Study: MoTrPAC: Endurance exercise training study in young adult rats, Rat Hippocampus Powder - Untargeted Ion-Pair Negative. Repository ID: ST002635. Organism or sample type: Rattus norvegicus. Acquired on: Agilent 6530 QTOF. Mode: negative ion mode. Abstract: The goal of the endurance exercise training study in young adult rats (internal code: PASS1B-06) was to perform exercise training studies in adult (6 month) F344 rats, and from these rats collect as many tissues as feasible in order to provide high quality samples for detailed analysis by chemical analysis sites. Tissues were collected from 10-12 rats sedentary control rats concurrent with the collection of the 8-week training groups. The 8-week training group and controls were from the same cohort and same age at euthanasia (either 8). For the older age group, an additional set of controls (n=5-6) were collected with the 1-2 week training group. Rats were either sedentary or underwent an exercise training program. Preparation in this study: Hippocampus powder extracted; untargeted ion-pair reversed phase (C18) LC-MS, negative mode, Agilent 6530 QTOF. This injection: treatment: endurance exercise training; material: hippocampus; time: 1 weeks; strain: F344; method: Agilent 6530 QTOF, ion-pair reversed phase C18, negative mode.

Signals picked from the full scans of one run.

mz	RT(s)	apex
595.121	134	1.1e3
491.134	135	2.4e3
634.063	135	1.2e3
381.010	137	1.4e3
710.047	137	1.4e3
143.992	137	1.3e3
452.083	138	2.9e3
216.854	138	1.6e3
628.046	138	1.6e3
629.151	138	1.2e3
1062.016	138	9.8e2
534.085	139	2.2e3
552.058	139	1.9e3
528.069	139	1.3e3
529.176	140	2.3e3
288.077	140	1.8e3
370.080	140	1.8e3
705.135	140	1.5e3
687.159	140	1.3e3
136.108	140	1.3e3
464.036	140	1.1e3
130.944	141	3.4e3
523.157	141	2.6e3
424.137	141	2.4e3
623.134	141	2.3e3
376.098	141	1.5e3
395.095	141	1.3e3
453.190	141	1.3e3
417.071	141	1.3e3
653.204	141	1.2e3
512.226	142	3.7e3
643.173	142	3.6e3
447.173	142	3.5e3
714.245	142	2.7e3
117.930	142	2.4e3
600.249	142	2.1e3
432.074	142	2.1e3
665.303	142	2.0e3
377.122	142	1.5e3
617.112	142	1.5e3
534.216	142	1.3e3
325.986	142	1.1e3
130.088	143	3.9e3
518.246	143	3.8e3
594.229	143	3.8e3
365.169	143	3.4e3
631.220	143	3.4e3
702.293	143	3.3e3
289.184	143	3.2e3
558.164	143	2.7e3
720.266	143	2.4e3
212.090	143	2.3e3
583.299	143	2.2e3
543.198	143	2.0e3
448.195	143	1.9e3
530.198	143	1.9e3
524.264	143	1.8e3
671.322	143	1.7e3
595.338	143	1.7e3
701.096	143	1.5e3
683.273	143	1.5e3
796.249	143	1.4e3
665.157	143	1.4e3
606.269	143	1.3e3
618.223	143	1.3e3
543.127	143	1.3e3
215.065	143	1.3e3
484.162	143	1.3e3
599.139	143	1.2e3
683.118	143	1.0e3
379.172	143	1.0e3
776.201	143	9.9e2
359.150	144	4.4e3
430.077	144	3.6e3
589.319	144	3.0e3
696.275	144	3.0e3
662.190	144	2.6e3
555.235	144	2.6e3
442.261	144	2.5e3
494.109	144	2.4e3
564.179	144	2.2e3
487.090	144	2.2e3
99.926	144	2.0e3
490.097	144	2.0e3
612.202	144	1.9e3
132.924	144	1.8e3
676.233	144	1.8e3
545.048	144	1.7e3
645.167	144	1.7e3
778.278	144	1.5e3
688.188	144	1.5e3
423.081	144	1.5e3
681.136	144	1.5e3
855.370	144	1.4e3
649.193	144	1.4e3
809.247	144	1.4e3
708.313	144	1.3e3
454.216	144	1.2e3
115.921	144	1.1e3
802.268	144	1.1e3
